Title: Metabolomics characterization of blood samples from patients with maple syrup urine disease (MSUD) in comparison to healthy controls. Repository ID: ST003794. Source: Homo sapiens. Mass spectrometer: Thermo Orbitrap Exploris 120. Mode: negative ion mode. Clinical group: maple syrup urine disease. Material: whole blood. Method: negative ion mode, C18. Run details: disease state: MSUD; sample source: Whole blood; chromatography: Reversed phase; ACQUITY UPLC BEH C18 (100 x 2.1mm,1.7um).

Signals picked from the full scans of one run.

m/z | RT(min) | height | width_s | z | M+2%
866.5916 | 2.83 | 7.8e5 | 9 | 1 | -
827.5640 | 2.84 | 8.4e5 | 8 | - | -
840.5760 | 2.85 | 5.1e6 | 8 | 1 | -
885.5499 | 2.86 | 3.3e6 | 7 | 1 | -
826.5606 | 2.86 | 1.6e6 | 8 | - | -
747.5659 | 2.90 | 9.2e5 | 8 | 1 | 15
788.5448 | 2.90 | 1.4e6 | 12 | - | -
141.0169 | 2.91 | 3.0e6 | 5 | - | -
746.5134 | 2.91 | 1.3e6 | 8 | 1 | -
465.3045 | 2.92 | 3.2e6 | 4 | 1 | 5
764.5236 | 2.92 | 5.3e6 | 8 | 1 | 12
145.9630 | 2.93 | 3.0e6 | 5 | - | -
738.5080 | 2.95 | 7.6e6 | 8 | 1 | 11
836.5446 | 2.95 | 2.6e6 | 7 | 1 | 15
80.9168 | 2.95 | 9.1e5 | 6 | - | -
405.3042 | 2.98 | 2.0e6 | 80 | - | -
130.9442 | 2.99 | 2.4e6 | 19 | - | -
78.9189 | 2.99 | 8.1e5 | 3 | - | -
80.9168 | 3.00 | 8.7e5 | 6 | - | -
90.1708 | 3.00 | 8.0e5 | 6 | - | -
810.5285 | 3.00 | 3.3e7 | 8 | 1 | 13
90.0593 | 3.00 | 1.7e6 | 8 | - | -
89.0244 | 3.01 | 8.4e5 | 3 | - | -
134.8947 | 3.01 | 7.9e5 | 8 | - | -
158.9391 | 3.01 | 7.8e5 | 2 | - | -
145.9630 | 3.02 | 3.0e6 | 3 | - | -
750.5447 | 3.03 | 1.9e6 | 13 | 1 | -
141.0169 | 3.03 | 3.4e6 | 5 | - | -
790.5607 | 3.05 | 8.9e5 | 7 | 1 | -
255.2330 | 3.06 | 8.2e6 | 50 | - | -
158.9391 | 3.06 | 7.8e5 | 3 | - | -
141.0169 | 3.07 | 3.2e6 | 2 | - | -
145.9630 | 3.08 | 3.0e6 | 3 | - | -
505.3752 | 3.09 | 1.4e6 | 54 | 1 | -
158.9391 | 3.09 | 8.2e5 | 2 | - | -
824.5448 | 3.10 | 8.6e5 | 7 | 1 | -
145.9630 | 3.10 | 2.9e6 | 1 | - | -
145.9630 | 3.12 | 3.0e6 | 3 | - | -
126.9646 | 3.12 | 1.0e6 | 70 | - | -
311.2957 | 3.13 | 1.3e6 | 5 | 1 | -
